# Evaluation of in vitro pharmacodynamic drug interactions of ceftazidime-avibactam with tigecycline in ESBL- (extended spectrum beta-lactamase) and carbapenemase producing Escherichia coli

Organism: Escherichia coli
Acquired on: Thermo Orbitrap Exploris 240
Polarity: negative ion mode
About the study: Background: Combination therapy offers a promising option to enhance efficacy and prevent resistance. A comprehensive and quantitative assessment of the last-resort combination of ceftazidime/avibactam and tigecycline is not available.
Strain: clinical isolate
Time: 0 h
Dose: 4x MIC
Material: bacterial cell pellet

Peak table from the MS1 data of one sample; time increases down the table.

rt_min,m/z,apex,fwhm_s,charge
0.88,201.1133,2.1e5,2,-
0.88,187.1341,2.0e5,3,-
0.88,315.1816,1.8e5,3,-
0.88,285.2072,1.6e5,3,-
0.88,185.1184,1.5e5,6,-
0.88,201.1498,1.4e5,2,-
0.88,285.1458,1.1e5,3,-
0.88,269.1760,1.0e5,5,-
0.89,634.4452,1.3e6,6,1
0.89,342.2402,5.6e5,3,1
0.89,520.3045,5.6e5,2,-
0.89,275.1402,4.9e5,2,1
0.89,464.2785,4.3e5,2,-
0.89,132.8680,3.7e5,11,-
0.89,494.2892,3.4e5,3,-
0.89,658.4449,2.9e5,6,1
0.89,758.5331,2.7e5,6,1
0.89,309.1248,2.4e5,2,-
0.89,169.0984,2.1e5,9,-
0.89,217.0032,2.1e5,7,-
0.89,354.2040,1.8e5,6,-
0.89,277.1229,1.4e5,6,-
0.89,684.4604,1.4e5,8,-
0.89,271.1665,1.2e5,6,-
0.89,200.0930,1.1e5,5,-
0.89,711.4792,9.4e4,4,-
0.89,504.2639,8.0e4,3,-
0.89,191.1080,7.7e4,5,-
0.90,76.4999,1.1e6,8,-
0.90,632.4294,6.9e5,6,1
0.90,704.4869,4.1e5,6,1
0.90,728.5229,3.9e5,11,-
0.90,691.5109,3.8e5,9,1
0.90,79.3906,3.6e5,9,-
0.90,201.0257,3.6e5,8,1
0.90,76.6114,3.3e5,9,-
0.90,259.1090,2.4e5,6,-
0.90,732.5182,2.3e5,8,1
0.90,306.0767,2.3e5,6,-
0.90,676.4924,2.1e5,7,1
